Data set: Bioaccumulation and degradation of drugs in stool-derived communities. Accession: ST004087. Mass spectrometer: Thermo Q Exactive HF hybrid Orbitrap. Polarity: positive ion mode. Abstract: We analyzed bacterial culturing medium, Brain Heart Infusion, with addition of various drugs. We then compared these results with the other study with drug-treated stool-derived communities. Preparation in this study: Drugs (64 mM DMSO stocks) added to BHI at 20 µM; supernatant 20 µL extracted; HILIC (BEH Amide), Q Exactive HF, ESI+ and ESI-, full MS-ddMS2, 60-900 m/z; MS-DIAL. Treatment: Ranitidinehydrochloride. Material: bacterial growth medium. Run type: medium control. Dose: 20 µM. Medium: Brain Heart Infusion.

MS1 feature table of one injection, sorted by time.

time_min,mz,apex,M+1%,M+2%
2.62,65.2865,7.8e5,-,-
2.62,520.2983,7.4e5,-,-
2.62,409.1824,7.3e5,-,-
2.62,446.2614,6.6e5,-,-
2.62,277.1591,5.7e5,-,-
2.62,435.2717,5.6e5,-,-
2.62,314.1345,5.4e5,-,-
2.62,513.3037,5.3e5,-,-
2.62,501.2924,5.0e5,-,-
2.62,785.4396,4.5e5,-,-
2.62,262.1420,4.1e5,-,-
2.62,840.4734,4.0e5,-,-
2.62,253.1126,3.9e5,-,-
2.63,856.4420,4.5e6,47,14
2.63,303.1455,4.4e6,-,-
2.63,319.1699,1.1e6,-,-
2.63,408.1983,9.5e5,-,-
2.63,321.1853,7.2e5,-,-
2.63,878.4232,7.1e5,-,-
2.63,329.1458,5.1e5,-,-
2.63,550.3089,4.8e5,-,-
2.63,534.2599,4.8e5,-,-
2.63,331.1616,4.5e5,-,-
2.63,367.1706,4.5e5,-,-
2.63,352.1800,4.2e5,-,-
2.63,498.2933,4.1e5,-,-
2.63,663.3835,3.4e5,-,-
2.64,277.0855,4.2e6,-,-
2.64,578.2856,2.8e6,33,-
2.64,280.0907,1.3e6,-,-
2.64,761.4370,1.2e6,113,-
2.64,393.2498,7.9e5,-,-
2.64,265.1219,7.6e5,-,-
2.64,430.3027,7.2e5,-,-
2.64,280.1296,6.8e5,-,-
2.64,484.3247,6.3e5,-,-
2.64,465.2020,6.0e5,-,-
2.64,145.0973,6.0e5,-,-
2.64,376.1539,5.6e5,-,-
2.64,535.2509,5.3e5,-,-
2.64,626.8693,5.2e5,-,-
2.64,351.1657,4.5e5,-,-
2.64,444.2095,4.0e5,-,-
2.64,220.1312,3.5e5,-,-
2.64,366.2139,3.5e6,-,-
2.64,337.6792,2.6e6,25,-
2.64,282.1427,2.1e6,-,-
2.64,436.2167,1.8e6,-,-
2.64,504.2466,1.7e6,29,-
2.64,239.1504,1.1e6,-,-
2.64,171.0765,9.1e5,-,-
2.64,201.1235,8.9e5,-,-
2.64,74.9269,8.6e5,-,-
2.64,341.1822,8.5e5,-,-
2.64,340.1985,6.1e5,-,-
2.64,355.1612,6.0e5,-,-
2.64,228.0981,5.6e5,-,-
2.64,517.2623,5.6e5,-,-
2.64,241.0821,5.5e5,-,-
2.64,848.9307,5.4e5,74,-
2.64,474.2560,5.3e5,-,-
2.64,466.2070,4.9e5,-,-
2.64,171.1129,4.9e5,-,-
2.64,74.9282,4.7e5,-,-
2.64,557.2754,4.6e5,-,-
2.64,385.0734,4.5e5,-,-
2.64,507.2129,4.2e5,-,-
2.64,211.1054,4.2e5,-,-
2.64,201.0872,3.9e5,-,-
2.64,543.3149,3.5e5,-,-
2.65,237.0905,3.8e6,-,-
2.65,347.1564,2.0e6,-,-
2.65,130.0501,1.9e6,-,-
2.65,128.0708,1.3e6,-,-
2.65,84.0812,1.3e6,-,-
2.65,194.1653,1.3e6,-,-
2.65,310.1674,1.2e6,41,-
2.65,433.1934,9.1e5,-,-
2.65,216.0980,8.8e5,-,-
2.65,104.5818,7.9e5,-,-
2.65,519.3140,6.3e5,-,-
2.65,114.1028,6.3e5,-,-
2.65,65.0394,6.2e5,-,-
2.65,402.2905,5.3e5,-,-
2.65,687.4033,4.4e5,-,-
2.65,350.1746,3.9e5,-,-
2.66,130.0865,3.5e6,-,-
2.66,112.0760,2.5e6,-,-
2.66,528.2662,2.0e6,25,-
2.66,158.0813,1.9e6,-,-
2.66,350.1383,1.6e6,-,-
2.66,391.2299,1.6e6,-,-
2.66,559.3210,1.5e6,-,-
2.66,198.0736,1.2e6,-,-
2.66,447.2276,1.1e6,-,-
2.66,307.1611,9.5e5,-,-
2.66,259.1291,9.3e5,-,-
2.66,445.2295,8.5e5,-,-
2.66,114.0665,8.0e5,-,-
2.66,400.1981,6.4e5,-,-
2.66,300.1669,6.3e5,-,-
2.66,320.1243,6.2e5,-,-
2.66,812.4521,6.2e5,-,-
2.66,315.1554,5.4e5,-,-
2.66,265.0587,5.4e5,-,-
2.66,110.0603,5.1e5,-,-
2.66,65.0405,5.0e5,-,-
2.66,547.2514,4.7e5,-,-
2.66,797.4463,4.6e5,-,-
2.66,107.0611,4.5e5,-,-
2.66,177.0886,4.3e5,-,-
2.66,388.2197,3.6e5,-,-
2.66,331.1977,4.0e6,14,-
2.66,359.2654,3.7e6,22,-
2.66,619.3278,2.1e6,35,-
2.66,133.0740,1.9e6,-,-
2.66,264.1014,1.6e6,-,-
2.66,91.0524,1.2e6,-,-
2.66,374.1385,1.2e6,-,-
2.66,852.4985,9.0e5,-,-
2.66,254.1864,8.9e5,-,-
2.66,334.1973,8.5e5,-,-
2.66,342.2138,8.0e5,-,-
2.66,773.4313,8.0e5,-,-
2.66,531.2775,8.0e5,-,-
2.66,314.1711,7.9e5,-,-
2.66,340.1499,6.4e5,-,-
2.66,227.1015,4.9e5,-,-
2.66,370.1602,3.4e5,-,-
2.67,198.0875,4.4e6,-,-
2.67,366.1639,1.6e6,-,-
2.67,262.1288,1.6e6,-,-
2.67,401.2033,1.5e6,-,-
2.67,254.1113,8.8e5,-,-
2.67,266.1865,8.7e5,-,-
2.67,131.0817,8.5e5,-,-
2.67,475.2529,7.9e5,-,-
2.67,215.1027,7.5e5,-,-
2.67,407.2654,7.4e5,-,-
2.67,164.0919,7.2e5,-,-
2.67,275.1241,6.5e5,-,-
2.67,433.2297,6.2e5,-,-
2.67,500.2719,5.9e5,-,-
2.67,249.1339,5.2e5,-,-
2.67,255.1454,4.8e5,-,-
2.67,129.0548,4.4e5,-,-
2.67,444.3186,3.9e5,-,-
2.68,244.1294,4.5e6,11,-
2.68,527.2466,3.1e6,15,-
2.68,373.2811,3.0e6,21,-
2.68,279.1011,2.8e6,-,-
2.68,281.1134,2.8e6,14,-
2.68,157.0609,2.2e6,-,-
2.68,562.2541,2.1e6,21,-
2.68,277.1396,1.8e6,-,-
2.68,118.0653,1.6e6,-,-
2.68,465.2823,1.5e6,23,-
2.68,230.1137,1.3e6,-,-
2.68,458.2609,1.2e6,-,-
2.68,333.1408,1.0e6,-,-
2.68,488.2717,9.1e5,-,-
2.68,687.3569,8.9e5,-,-
2.68,195.1129,7.9e5,-,-
2.68,464.2146,6.0e5,-,-
2.68,412.1830,5.3e5,-,-
2.68,498.3402,4.7e5,-,-
2.68,767.3572,4.6e5,-,-
2.68,615.3344,3.8e5,-,-
2.68,306.1660,4.2e6,10,-
2.68,74.0606,1.5e6,-,-
2.68,546.2767,1.3e6,-,-
2.68,527.2821,1.1e6,-,-
2.68,325.1489,9.2e5,-,-
2.68,589.3196,7.1e5,-,-
2.68,138.0915,6.7e5,-,-
2.68,242.1138,4.8e5,-,-
2.69,280.2021,1.8e6,-,-
2.69,268.1269,1.6e6,-,-
2.69,233.1498,1.5e6,-,-
2.69,388.1353,1.2e6,-,-
2.69,133.0609,1.1e6,-,-
2.69,276.1378,9.3e5,-,-
2.69,382.2450,8.7e5,-,-
2.69,491.2828,8.3e5,-,-
2.69,565.2622,7.0e5,-,-
2.69,388.2078,6.2e5,-,-
2.69,499.2880,5.8e5,-,-
2.69,339.1651,5.5e5,-,-
2.69,857.4251,5.4e5,-,-
2.69,459.2446,5.4e5,-,-
2.69,61.5356,5.2e5,-,-
2.69,425.2508,5.2e5,-,-
2.69,563.3036,5.2e5,-,-
2.69,524.2464,5.1e5,-,-
2.69,459.1858,4.1e5,-,-
2.69,540.3178,3.6e5,-,-
2.69,420.2462,3.5e5,-,-
2.69,562.3207,3.4e5,-,-
2.70,437.2032,4.7e6,22,-
2.70,290.1712,4.5e6,14,-
2.70,497.2723,4.2e6,25,-
2.70,528.2304,3.0e6,26,-
2.70,423.1979,2.2e6,23,-
2.70,271.1289,1.6e6,-,-
2.70,374.2033,1.5e6,-,-
2.70,118.0614,1.4e6,-,-
2.70,363.1513,1.1e6,-,-
2.70,530.2947,9.2e5,-,-
2.70,67.2895,8.7e5,-,-
2.70,418.2293,8.5e5,-,-
2.70,472.2398,8.0e5,-,-
2.70,199.1077,7.8e5,-,-
2.70,462.2566,7.6e5,-,-
2.70,492.2665,7.1e5,-,-
2.70,212.1031,6.3e5,-,-
2.70,270.1581,6.2e5,-,-
2.70,125.0711,5.1e5,-,-
2.70,149.0234,5.1e5,-,-
2.70,273.1447,4.7e5,-,-
2.70,586.3204,4.7e5,-,-
2.70,399.2236,4.6e5,-,-
2.70,337.1997,4.5e5,-,-
2.70,372.1882,4.2e5,-,-
2.70,411.2239,4.0e5,-,-
2.70,83.0608,2.5e6,-,-
2.70,214.1187,2.4e6,-,-
2.70,375.1875,2.4e6,-,-
2.70,84.0448,1.7e6,-,-
2.70,646.3417,9.8e5,-,-
2.70,328.1979,8.5e5,-,-
2.70,206.1023,7.2e5,-,-
2.70,360.1877,7.1e5,-,-
2.70,251.1140,6.8e5,-,-
2.70,344.1347,6.7e5,-,-
2.70,158.1177,6.6e5,-,-
2.70,485.2725,5.7e5,-,-
2.70,508.2396,5.5e5,-,-
2.70,367.1978,5.4e5,-,-
2.70,391.2186,5.4e5,-,-
2.70,67.2906,5.4e5,-,-
2.70,458.3089,5.1e5,-,-
2.70,148.0606,4.6e5,-,-
2.70,369.1762,4.2e5,-,-
2.70,210.0432,4.1e5,-,-
2.70,337.1496,3.6e5,-,-
2.70,577.3348,3.6e5,98,-
2.71,466.2276,4.1e6,19,-
2.71,755.3936,4.0e6,38,12
2.71,315.1662,3.8e6,-,-
2.71,348.1767,3.7e6,20,-
2.71,278.1168,1.9e6,-,-
2.71,362.1923,1.7e6,-,-
2.71,311.1239,1.6e6,-,-
2.71,635.2838,1.2e6,36,-
2.71,373.2561,1.1e6,-,-
2.71,515.2830,9.0e5,-,-
2.71,244.1656,8.9e5,-,-
2.71,671.3513,8.7e5,-,-
2.71,506.2346,8.3e5,-,-
2.71,377.2035,8.2e5,-,-
2.71,460.2403,7.8e5,-,-
2.71,529.2980,7.7e5,-,-
2.71,385.2082,7.4e5,-,-
2.71,419.2428,7.2e5,-,-
2.71,606.2981,6.1e5,-,-
2.71,432.2458,5.1e5,-,-
2.71,143.0816,4.8e5,-,-
2.71,336.1795,4.7e5,-,-
2.71,503.2828,4.3e5,-,-
2.71,443.2254,4.2e5,-,-
2.71,461.2248,4.0e5,-,-
2.71,451.2648,3.9e5,-,-
2.71,111.0597,3.8e5,-,-
2.71,344.2013,3.8e5,-,-
2.71,61.7817,3.8e5,-,-
2.71,384.1764,3.7e5,-,-
2.71,70.0352,3.7e5,-,-
2.71,98.0604,3.4e5,-,-
2.72,257.1609,4.4e6,11,-
2.72,304.1505,4.0e6,14,-
2.72,184.0718,3.0e6,-,-
2.72,456.3184,2.2e6,37,-
2.72,381.1872,1.6e6,-,-
2.72,333.1768,1.5e6,-,-
2.72,545.2361,1.3e6,-,-
2.72,337.1608,1.2e6,-,-
2.72,368.2302,1.1e6,-,-
2.72,665.3135,1.1e6,-,-
2.72,288.1556,1.0e6,-,-
2.72,513.3399,1.0e6,-,-
2.72,359.1929,9.8e5,-,-
2.72,421.2559,8.6e5,-,-
2.72,419.2138,8.3e5,-,-
2.72,879.4574,8.2e5,50,-
2.72,296.1243,7.7e5,-,-
2.72,260.1244,7.5e5,-,-
2.72,170.1653,6.2e5,-,-
2.72,892.4460,5.9e5,117,-
2.72,478.2512,4.6e5,-,-
2.72,582.2855,4.2e5,-,-
2.72,330.1664,4.1e5,-,-
2.72,382.1608,4.1e5,-,-
2.72,68.3636,3.7e5,-,-
2.72,394.1823,3.5e5,-,-
2.72,393.1781,3.5e5,-,-
2.72,244.0938,4.7e6,-,-
2.72,95.0607,1.4e6,-,-
2.72,297.1083,7.7e5,-,-
2.72,835.4184,6.8e5,-,-
2.72,409.2196,6.5e5,-,-
2.72,152.0568,6.3e5,-,-
2.72,438.2348,5.0e5,-,-
2.72,224.1129,4.3e5,-,-
2.73,430.2298,3.8e6,18,-
2.73,390.1871,3.7e6,14,-
2.73,244.6472,2.9e6,25,-
2.73,571.3089,2.1e6,-,-
2.73,450.2563,1.8e6,-,-
2.73,134.0813,1.8e6,-,-
2.73,662.3261,1.7e6,35,-
2.73,488.2879,1.5e6,35,-
2.73,422.2134,1.4e6,18,-
2.73,284.1969,1.1e6,-,-
2.73,868.4056,1.0e6,46,-
2.73,471.2566,8.6e5,-,-
2.73,327.1664,8.4e5,-,-
2.73,282.1815,8.0e5,-,-
2.73,387.1514,7.3e5,-,-
2.73,413.2031,6.0e5,-,-
2.73,472.2048,5.6e5,-,-
2.73,609.2282,5.2e5,-,-
2.73,188.0918,4.4e5,-,-
2.73,354.2136,4.2e5,-,-
2.73,274.1515,4.0e5,-,-
2.73,286.1762,3.7e5,-,-
2.74,376.1717,2.7e6,15,-
2.74,528.2663,2.0e6,26,-
2.74,431.2137,1.8e6,-,-
2.74,416.2868,1.2e6,-,-
2.74,458.2248,1.1e6,-,-
2.74,516.2668,8.9e5,-,-
2.74,338.1351,7.4e5,-,-
2.74,239.1140,4.7e5,-,-
2.74,608.2965,3.5e5,-,-
2.74,357.1771,3.1e6,19,-
2.74,91.5522,2.2e6,-,-
2.74,110.0715,1.8e6,-,-
2.74,212.1759,1.6e6,14,-
2.74,91.5540,1.5e6,-,-
2.74,251.1504,1.2e6,-,-
2.74,478.2300,1.1e6,30,-
2.74,559.3277,9.4e5,32,-
2.74,322.1432,6.7e5,-,-
2.74,234.1239,5.2e5,-,-
2.74,223.1555,4.7e5,-,-
2.74,354.0789,4.4e5,-,-
2.74,269.1244,3.9e5,-,-
2.74,91.8030,3.6e5,-,-
2.74,352.1984,3.4e5,-,-
2.75,310.1399,2.9e6,13,-
2.75,157.0973,2.3e6,-,-
2.75,595.3203,1.6e6,-,-
2.75,263.1140,1.5e6,-,-
2.75,275.1352,1.2e6,-,-
2.75,316.1504,1.2e6,-,-
2.75,129.1024,1.2e6,-,-
2.75,543.2773,1.0e6,-,-
2.75,375.2391,1.0e6,-,-
2.75,393.2501,9.8e5,-,-
2.75,218.1137,8.9e5,-,-
2.75,328.1978,8.5e5,-,-
2.75,562.2723,8.3e5,-,-
2.75,279.1453,8.2e5,-,-
2.75,64.7019,7.5e5,-,-
2.75,385.2560,7.4e5,-,-
2.75,284.1220,7.2e5,-,-
2.75,386.2037,6.9e5,-,-
2.75,295.2495,6.2e5,-,-
2.75,496.7623,6.1e5,-,-
2.75,363.1871,6.0e5,-,-
2.75,474.3289,5.8e5,-,-
2.75,235.1191,5.4e5,-,-
2.75,288.1667,5.3e5,-,-
2.75,227.1391,5.1e5,-,-
2.75,484.2662,4.6e5,-,-
2.75,476.2622,4.0e5,-,-
2.75,64.7030,4.0e5,-,-
2.75,502.3235,4.0e5,-,-
2.75,291.6661,3.9e5,-,-
2.75,300.1555,3.7e5,-,-
2.75,302.1457,3.7e5,-,-
2.76,359.2654,3.9e6,20,-
2.76,573.3146,2.6e6,25,-
2.76,360.1501,2.4e6,-,-
2.76,231.1108,1.6e6,-,-
2.76,361.2084,1.2e6,-,-
2.76,274.1398,1.1e6,-,-
2.76,659.3357,9.7e5,-,-
2.76,459.2203,9.1e5,-,-
2.76,242.1250,5.8e5,-,-
